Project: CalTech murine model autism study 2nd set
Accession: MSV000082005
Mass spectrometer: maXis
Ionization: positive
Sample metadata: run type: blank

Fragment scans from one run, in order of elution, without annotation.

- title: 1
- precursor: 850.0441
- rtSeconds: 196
# m/z, rel_int
135.0023, 5
140.0726, 4
154.0504, 5
169.9526, 5
175.9899, 8
219.9714, 4
245.9366, 6
247.9277, 6
248.9258, 5
299.9305, 6
319.9292, 6
320.9164, 5
344.9272, 5
397.4258, 4
400.9039, 4
407.0220, 4
451.9548, 8
465.2480, 4
518.1235, 4
543.9545, 7
544.9560, 5
547.4802, 8
563.9667, 11
585.5601, 8
643.2817, 4
645.3677, 5
655.9882, 5
675.9849, 12
694.9454, 4
695.9261, 7
803.8651, 6
807.8804, 10
808.0032, 100
809.0118, 17
822.0037, 8
850.0381, 34
//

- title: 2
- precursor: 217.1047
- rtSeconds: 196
# m/z, rel_int
81.0659, 15
95.0199, 9
119.0540, 17
132.9682, 10
170.9842, 8
190.9575, 9
192.9465, 8
193.0102, 6
193.0327, 9
197.0103, 12
203.8905, 16
209.0445, 12
213.9792, 12
214.1470, 9
217.1058, 100
//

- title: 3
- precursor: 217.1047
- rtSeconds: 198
# m/z, rel_int
86.0230, 15
134.9418, 12
134.9840, 6
135.0054, 16
156.9320, 10
157.0248, 12
157.0811, 14
167.0199, 5
173.0709, 10
174.9817, 11
175.0390, 14
193.0022, 16
194.0417, 8
195.0152, 8
198.9459, 9
201.0510, 11
211.0184, 9
212.0183, 13
212.9442, 8
217.1018, 100
//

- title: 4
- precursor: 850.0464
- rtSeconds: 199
# m/z, rel_int
129.0527, 5
165.9394, 5
175.9842, 4
189.9255, 4
244.0886, 4
244.9181, 8
245.9398, 7
271.0522, 6
276.1584, 5
300.9748, 4
342.9008, 5
373.1911, 4
417.2863, 4
426.9993, 5
431.9558, 4
451.9474, 7
480.9700, 4
545.9554, 4
563.9650, 5
583.9689, 10
614.8673, 6
626.9738, 4
659.4518, 5
675.9783, 15
682.7655, 5
688.2184, 5
695.9820, 7
714.9021, 5
723.8806, 4
732.8719, 4
807.8520, 4
807.9957, 100
808.9824, 4
809.0207, 5
809.3492, 5
850.0421, 36
//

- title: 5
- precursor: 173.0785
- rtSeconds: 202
# m/z, rel_int
83.0202, 10
132.0042, 20
136.9289, 7
139.1131, 9
143.9949, 14
148.9437, 8
148.9777, 8
149.9380, 12
150.0129, 68
169.9913, 6
171.0374, 8
173.0797, 100
//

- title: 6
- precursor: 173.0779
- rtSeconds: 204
# m/z, rel_int
113.0382, 8
130.0384, 6
131.9293, 5
134.0568, 10
138.0631, 8
143.9848, 6
149.9423, 22
150.0139, 60
152.0501, 10
160.0417, 8
173.0795, 100
//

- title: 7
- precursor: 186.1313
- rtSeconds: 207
# m/z, rel_int
111.0475, 8
125.9798, 8
145.1033, 11
145.9301, 5
146.1138, 10
161.9725, 11
163.1153, 100
164.0603, 7
164.1168, 15
168.9871, 7
177.9712, 7
181.1271, 84
181.9465, 9
182.1287, 22
186.1319, 47
//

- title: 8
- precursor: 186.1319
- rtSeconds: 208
# m/z, rel_int
75.0286, 16
84.9580, 9
93.0362, 7
107.0549, 6
113.9707, 12
117.0725, 4
127.0937, 10
131.0040, 8
145.1049, 15
146.0645, 7
146.9972, 6
161.9737, 11
161.9954, 9
163.1146, 100
163.9380, 9
164.0591, 18
164.1033, 11
167.0316, 9
167.0699, 9
169.1151, 6
178.9739, 6
179.9781, 18
181.1264, 39
181.9539, 6
182.1307, 7
186.1326, 63
//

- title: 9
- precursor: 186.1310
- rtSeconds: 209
# m/z, rel_int
93.0351, 17
129.0589, 13
143.0854, 8
143.9597, 10
145.1121, 9
146.9588, 6
161.9691, 9
163.1160, 85
164.1133, 14
174.9748, 12
181.1241, 84
181.9452, 11
182.1289, 33
182.9809, 8
184.0303, 8
186.1283, 100
//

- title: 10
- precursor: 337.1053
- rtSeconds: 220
# m/z, rel_int
95.0870, 8
124.0738, 10
149.0153, 6
151.0979, 8
156.0732, 9
158.9277, 5
161.0172, 6
181.0181, 9
185.0125, 9
192.9815, 6
193.0094, 5
199.9475, 11
204.0037, 6
213.1278, 9
225.1252, 10
232.0026, 10
255.0889, 6
258.9261, 6
266.8533, 4
274.9006, 5
275.9986, 12
285.0273, 7
290.0453, 5
291.8758, 9
295.0193, 7
302.9559, 6
307.1721, 6
308.8770, 5
309.1053, 6
313.2149, 6
314.3232, 6
319.2820, 6
328.9865, 4
335.2177, 18
337.1067, 100
//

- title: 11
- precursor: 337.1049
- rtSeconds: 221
# m/z, rel_int
100.0851, 3
148.9426, 6
151.0515, 8
151.0944, 4
165.9799, 6
175.1139, 7
192.9902, 5
207.0531, 6
221.0942, 7
233.1479, 6
234.9688, 6
235.0184, 5
247.9853, 8
259.1217, 7
262.9224, 7
263.0910, 7
265.0600, 4
267.0987, 10
268.0719, 6
278.0863, 6
290.9738, 5
291.9934, 5
293.8513, 9
296.0313, 5
300.1277, 6
310.8632, 8
313.1857, 5
315.9562, 9
316.1073, 11
317.0878, 7
319.2742, 6
326.9051, 6
329.0144, 4
331.1968, 6
333.2430, 3
337.1040, 100
//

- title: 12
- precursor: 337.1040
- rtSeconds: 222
# m/z, rel_int
107.0714, 8
123.0698, 5
165.0894, 10
167.0211, 7
178.0205, 11
182.9236, 6
183.1410, 7
186.1087, 8
192.9929, 7
201.1665, 12
203.9687, 7
208.0695, 10
221.1620, 9
228.9969, 4
230.0840, 16
231.9995, 8
255.0957, 7
262.8342, 8
262.9317, 7
265.0750, 9
266.0789, 8
269.1425, 6
274.9650, 8
277.1545, 7
283.9748, 8
284.0206, 10
291.0207, 9
298.9394, 4
301.0575, 5
309.0063, 6
313.1435, 6
318.9585, 6
319.2939, 14
330.9200, 8
335.1826, 6
337.1040, 100
//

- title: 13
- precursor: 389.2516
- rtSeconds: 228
# m/z, rel_int
114.9189, 5
149.0242, 4
174.0994, 3
188.0541, 7
190.9662, 6
197.1322, 3
201.0891, 4
204.0882, 7
211.0076, 5
217.0385, 5
220.9660, 4
224.0972, 4
246.9176, 4
249.1090, 5
249.9245, 4
258.1456, 3
262.1819, 3
275.0157, 6
292.9922, 7
298.2398, 5
303.1133, 5
307.9910, 4
313.0216, 3
314.0404, 7
315.0203, 3
320.9911, 10
333.0234, 5
338.9949, 8
349.1205, 2
351.2708, 3
380.0036, 6
385.9433, 4
387.2333, 17
387.2766, 5
389.2517, 100
//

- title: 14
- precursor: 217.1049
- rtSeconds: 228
# m/z, rel_int
84.9576, 12
93.0186, 11
131.0062, 17
134.9324, 11
137.0650, 24
138.0009, 13
147.0000, 8
149.0164, 9
159.0615, 11
167.0179, 7
175.0273, 8
183.0262, 12
185.0313, 11
193.0032, 19
194.0007, 5
204.0571, 17
212.9561, 8
215.0311, 14
217.1086, 100
//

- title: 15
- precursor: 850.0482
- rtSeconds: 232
# m/z, rel_int
155.0832, 3
155.9862, 4
175.0766, 3
177.1869, 3
193.1345, 4
245.9408, 4
247.0437, 4
247.9326, 4
299.9243, 4
306.0963, 3
370.0024, 3
372.1509, 4
415.2240, 3
429.9477, 6
431.9475, 5
441.9764, 3
471.2375, 4
522.9752, 3
542.9367, 4
563.9698, 4
612.6869, 4
617.9363, 6
644.7264, 3
646.9778, 3
655.9521, 8
675.9659, 5
676.0085, 4
685.3978, 3
687.6069, 4
698.5062, 4
807.8529, 4
808.0013, 100
808.8807, 4
809.0063, 18
809.9843, 4
850.0425, 47
//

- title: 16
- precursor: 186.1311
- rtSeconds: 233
# m/z, rel_int
75.0255, 17
77.0046, 6
93.0381, 5
97.0491, 7
102.9732, 5
113.0137, 8
118.9415, 8
127.0927, 13
137.0589, 6
145.1010, 8
155.0176, 4
158.0222, 4
163.0023, 6
163.1170, 100
164.0611, 6
164.1139, 15
164.9685, 5
169.1271, 4
180.7851, 3
181.0322, 4
181.0933, 6
181.1273, 84
181.9482, 6
181.9704, 6
182.1246, 8
186.1320, 51
//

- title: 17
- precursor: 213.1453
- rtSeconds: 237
# m/z, rel_int
84.9596, 17
109.1007, 6
125.9855, 5
138.0913, 4
143.9945, 17
149.9418, 8
152.9898, 5
162.0056, 17
164.0126, 4
181.0873, 9
185.0287, 13
185.2127, 11
190.9692, 5
192.0112, 12
195.0100, 6
195.1259, 13
200.1005, 14
201.0446, 6
213.1462, 100
//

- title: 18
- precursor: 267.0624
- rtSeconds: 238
# m/z, rel_int
81.0356, 15
91.0567, 13
110.9719, 5
113.0615, 10
158.9962, 10
165.0088, 8
167.1039, 12
175.0010, 12
185.0996, 8
188.0008, 10
200.0103, 12
202.8721, 6
205.9012, 13
213.9730, 8
223.0164, 10
229.0782, 6
230.9261, 8
233.9585, 11
239.0260, 10
247.1484, 7
254.9928, 10
257.0139, 10
263.1012, 6
264.0204, 10
267.0648, 100
//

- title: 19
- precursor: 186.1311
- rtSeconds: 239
# m/z, rel_int
75.0252, 17
79.0194, 10
93.0368, 5
95.0131, 3
97.1004, 3
103.0541, 4
115.0471, 4
117.0596, 3
127.0954, 15
128.0960, 5
139.9665, 3
140.0127, 5
143.0745, 3
143.9603, 5
145.1028, 15
146.1043, 4
146.9581, 4
151.1070, 4
154.9554, 4
163.1163, 100
163.9378, 3
164.1154, 7
165.0084, 4
165.1104, 5
167.1448, 6
173.0518, 3
175.9212, 2
179.7943, 3
181.1267, 58
182.1255, 6
186.1313, 76
//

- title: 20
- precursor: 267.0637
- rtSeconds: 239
# m/z, rel_int
115.0104, 11
136.0586, 13
147.9642, 15
156.9972, 8
157.0153, 7
172.9522, 11
173.0573, 7
193.0085, 10
195.0596, 8
207.0098, 12
219.0140, 9
223.1128, 7
244.9503, 9
245.1624, 12
251.1673, 10
264.9105, 10
267.0635, 100
//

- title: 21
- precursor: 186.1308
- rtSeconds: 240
# m/z, rel_int
75.0244, 7
84.9576, 5
94.8962, 4
123.0737, 2
125.0964, 4
127.0913, 19
129.0511, 2
136.9518, 4
138.0542, 5
145.1008, 23
146.0459, 5
146.1062, 3
149.0158, 5
162.0063, 3
163.1153, 81
164.0578, 6
164.1189, 9
166.0652, 5
179.9853, 6
181.1250, 83
182.1221, 8
186.1310, 100
//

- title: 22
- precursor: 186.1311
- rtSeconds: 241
# m/z, rel_int
76.0253, 4
95.0176, 12
107.0556, 4
109.0485, 4
126.9387, 5
128.1012, 4
139.0768, 3
143.9973, 4
144.9945, 4
145.1039, 40
145.1588, 4
146.1103, 15
161.0888, 4
162.8233, 3
163.0682, 4
163.0934, 13
163.1155, 78
164.0574, 7
164.1303, 11
166.9435, 4
181.0148, 4
181.1252, 87
182.1275, 4
183.0182, 8
183.1258, 4
186.1307, 100
//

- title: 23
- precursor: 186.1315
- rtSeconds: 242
# m/z, rel_int
75.0257, 6
82.0016, 5
83.0833, 2
93.0357, 7
98.9845, 3
100.9912, 3
125.9873, 2
127.0936, 7
128.1025, 3
131.9764, 4
134.9850, 3
139.1512, 5
145.1028, 17
147.0996, 3
149.0104, 3
149.0938, 2
157.0776, 3
162.0124, 4
163.1144, 100
164.0647, 6
164.1113, 7
165.1069, 5
176.0518, 4
181.0184, 5
181.1262, 81
182.1266, 8
183.0190, 3
183.1221, 4
186.1307, 49
//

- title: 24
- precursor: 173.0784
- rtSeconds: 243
# m/z, rel_int
93.0614, 4
113.0949, 7
121.9987, 4
125.9874, 8
131.1601, 5
131.9296, 7
132.0030, 11
133.9229, 6
148.9527, 8
149.9358, 6
150.0153, 42
164.9462, 10
167.9534, 13
173.0793, 100
//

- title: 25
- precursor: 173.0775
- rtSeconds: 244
# m/z, rel_int
122.0228, 18
128.0227, 12
132.0072, 18
133.9233, 7
139.9884, 9
149.9407, 20
150.0138, 69
154.1315, 7
155.1042, 10
160.0223, 11
163.0245, 5
164.0759, 12
169.9457, 7
173.0781, 100
//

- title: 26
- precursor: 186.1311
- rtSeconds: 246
# m/z, rel_int
75.0225, 8
77.0075, 1
83.0841, 4
93.0369, 3
95.0150, 2
127.0369, 3
127.0963, 4
128.9867, 3
137.0550, 3
143.9621, 2
144.0010, 2
145.1035, 13
162.0948, 4
163.0612, 4
163.1151, 100
163.9612, 5
164.0621, 6
164.1167, 13
165.1197, 6
167.0200, 4
175.0563, 4
175.9744, 2
179.9788, 2
181.1259, 58
181.9388, 2
182.0892, 3
182.1063, 3
182.1323, 7
183.0901, 4
183.1199, 4
186.1310, 67
//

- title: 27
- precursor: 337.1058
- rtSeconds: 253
# m/z, rel_int
151.9352, 8
173.0813, 5
203.9030, 7
205.1238, 8
213.0528, 4
226.0690, 4
242.9751, 5
249.0674, 4
255.0438, 5
256.0676, 4
260.1668, 7
270.0567, 11
272.9442, 9
278.0702, 7
299.1591, 7
306.9941, 6
313.9557, 4
315.1515, 4
316.8407, 11
319.1468, 6
321.0108, 9
321.2297, 5
326.8981, 4
328.8134, 5
335.1751, 9
337.1046, 100
//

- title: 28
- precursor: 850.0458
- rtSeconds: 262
# m/z, rel_int
88.0364, 5
173.0711, 8
242.9663, 5
245.9372, 7
246.9120, 4
248.9183, 5
250.9068, 4
291.9362, 4
313.8046, 5
360.0212, 5
373.1928, 5
431.9497, 5
454.9125, 4
460.9874, 6
543.9532, 5
563.8002, 4
564.8152, 4
604.9614, 4
614.1609, 4
674.3387, 5
675.8632, 5
676.0101, 8
682.7793, 5
696.9700, 4
705.1802, 4
746.9871, 5
754.4823, 4
773.3923, 5
808.0009, 100
808.9999, 20
812.7538, 4
817.4069, 4
829.9953, 5
846.1484, 7
846.9617, 4
850.0420, 62
//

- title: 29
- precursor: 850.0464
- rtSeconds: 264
# m/z, rel_int
129.0473, 4
228.1728, 4
244.1102, 4
245.9359, 7
246.9200, 7
248.9194, 5
267.9925, 5
271.1474, 4
359.9496, 5
362.8893, 4
417.2104, 5
437.9652, 5
494.2903, 5
543.9620, 5
567.3098, 4
584.0192, 4
596.7995, 5
635.9009, 4
675.2568, 4
675.9750, 15
690.0512, 4
695.9900, 6
703.9281, 6
716.0067, 4
770.4358, 5
807.8895, 4
807.9970, 100
808.9449, 7
809.0237, 10
809.9994, 4
811.0890, 4
817.8027, 4
845.7670, 5
847.1074, 5
847.6948, 6
850.0411, 68
//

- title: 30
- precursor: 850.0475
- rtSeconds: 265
# m/z, rel_int
129.0995, 4
176.9918, 4
205.0987, 4
210.9526, 4
245.9379, 5
246.9206, 4
261.1147, 4
312.9277, 4
346.9916, 4
350.1537, 5
367.1726, 4
388.9795, 4
390.1136, 4
404.2068, 5
410.9897, 4
411.9329, 4
431.9628, 4
555.9349, 6
562.9767, 5
570.8483, 4
577.0383, 4
588.2991, 4
636.9675, 4
655.9691, 8
670.5304, 6
673.0007, 4
675.9692, 8
689.9128, 4
693.9863, 4
736.8914, 4
792.9680, 4
807.9984, 100
809.0014, 18
810.0074, 4
839.3799, 4
850.0457, 46
//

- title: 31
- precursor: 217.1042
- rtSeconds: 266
# m/z, rel_int
98.9742, 6
105.0340, 7
128.9845, 5
151.9402, 9
161.0376, 10
163.0116, 7
164.0528, 13
165.0097, 9
166.0135, 12
166.0663, 7
169.9448, 8
173.0244, 9
173.9894, 12
174.0233, 7
183.0995, 6
187.9996, 7
190.9086, 10
193.0028, 19
193.9914, 10
194.0366, 8
206.9735, 14
210.9811, 7
217.1040, 100
//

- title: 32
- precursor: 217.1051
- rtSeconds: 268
# m/z, rel_int
133.9726, 11
134.8856, 7
136.9655, 12
138.9734, 7
151.9407, 19
152.0230, 7
165.0046, 8
167.0242, 8
173.0794, 11
174.9592, 9
175.0345, 14
192.9871, 10
196.9624, 6
202.0220, 9
207.0935, 9
217.1071, 100
//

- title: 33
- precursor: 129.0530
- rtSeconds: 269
# m/z, rel_int
84.0800, 7
88.9505, 4
97.0127, 4
98.9727, 8
105.0314, 10
110.9713, 5
111.9503, 9
114.0445, 9
115.0264, 9
119.0122, 9
119.1501, 7
123.0294, 9
124.9865, 7
126.0468, 7
126.9961, 6
127.0146, 10
127.0323, 10
129.0515, 100
//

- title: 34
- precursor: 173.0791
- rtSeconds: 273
# m/z, rel_int
108.9944, 12
114.0935, 6
130.0393, 11
131.0847, 6
131.9280, 7
132.0033, 17
134.9714, 8
149.9424, 18
150.0161, 55
151.0190, 9
152.1021, 8
154.9412, 10
155.1000, 9
161.0251, 8
165.0450, 13
167.9413, 8
169.9511, 15
171.0609, 6
173.0783, 100
//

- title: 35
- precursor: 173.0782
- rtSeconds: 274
# m/z, rel_int
90.9020, 5
109.1008, 7
113.1290, 3
130.0348, 8
132.0040, 6
133.9594, 9
149.9390, 32
150.0131, 61
151.0145, 4
161.0665, 6
165.0396, 5
167.0107, 8
167.9481, 11
170.0394, 9
173.0789, 100
//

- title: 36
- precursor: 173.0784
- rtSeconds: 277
# m/z, rel_int
99.1157, 8
128.9874, 6
132.0069, 6
132.9154, 8
149.9390, 20
150.0150, 100
150.1302, 6
150.9072, 10
167.9539, 5
173.0779, 74
//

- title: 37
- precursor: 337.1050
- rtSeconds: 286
# m/z, rel_int
106.0436, 6
117.0831, 9
127.0739, 9
133.0826, 6
149.1342, 9
167.0354, 7
173.9569, 7
176.9637, 9
192.9791, 8
193.1975, 12
211.0585, 5
220.9857, 8
242.8978, 6
261.8451, 4
265.0875, 8
267.1961, 5
281.1512, 10
296.9257, 12
313.9788, 7
331.2227, 7
332.9653, 7
333.0757, 22
335.1418, 7
335.2284, 8
337.1048, 100
//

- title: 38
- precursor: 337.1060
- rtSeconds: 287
# m/z, rel_int
99.0797, 7
107.0846, 6
151.0904, 4
172.9669, 4
196.9137, 5
215.0818, 9
224.9572, 5
235.0290, 3
239.1706, 6
249.0393, 5
251.1270, 4
255.0355, 6
272.9022, 4
275.9583, 4
290.9083, 5
294.3670, 3
318.2070, 5
319.2900, 6
321.1275, 4
323.1575, 3
335.2135, 18
335.3192, 3
337.1043, 100
//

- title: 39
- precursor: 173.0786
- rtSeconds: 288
# m/z, rel_int
84.9562, 11
90.9015, 6
98.9737, 7
121.9805, 6
131.9258, 4
132.0039, 32
148.0468, 7
149.0102, 10
150.0131, 75
151.9339, 12
165.0102, 10
167.9551, 7
173.0769, 100
//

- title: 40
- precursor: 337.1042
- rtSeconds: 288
# m/z, rel_int
85.0998, 10
107.0736, 7
148.8993, 7
152.9240, 6
211.1105, 11
213.0086, 10
216.0236, 4
221.0045, 4
221.1322, 5
222.9975, 9
236.9547, 19
240.0706, 6
241.0629, 10
250.9930, 4
258.9561, 6
261.0605, 7
262.0065, 8
262.9268, 4
266.0777, 8
268.9713, 16
275.0960, 6
277.1729, 10
282.8972, 4
292.9460, 9
293.0508, 8
297.0495, 4
309.0155, 6
310.0960, 10
317.0991, 10
331.2230, 4
333.8241, 6
335.2230, 48
337.1025, 100
//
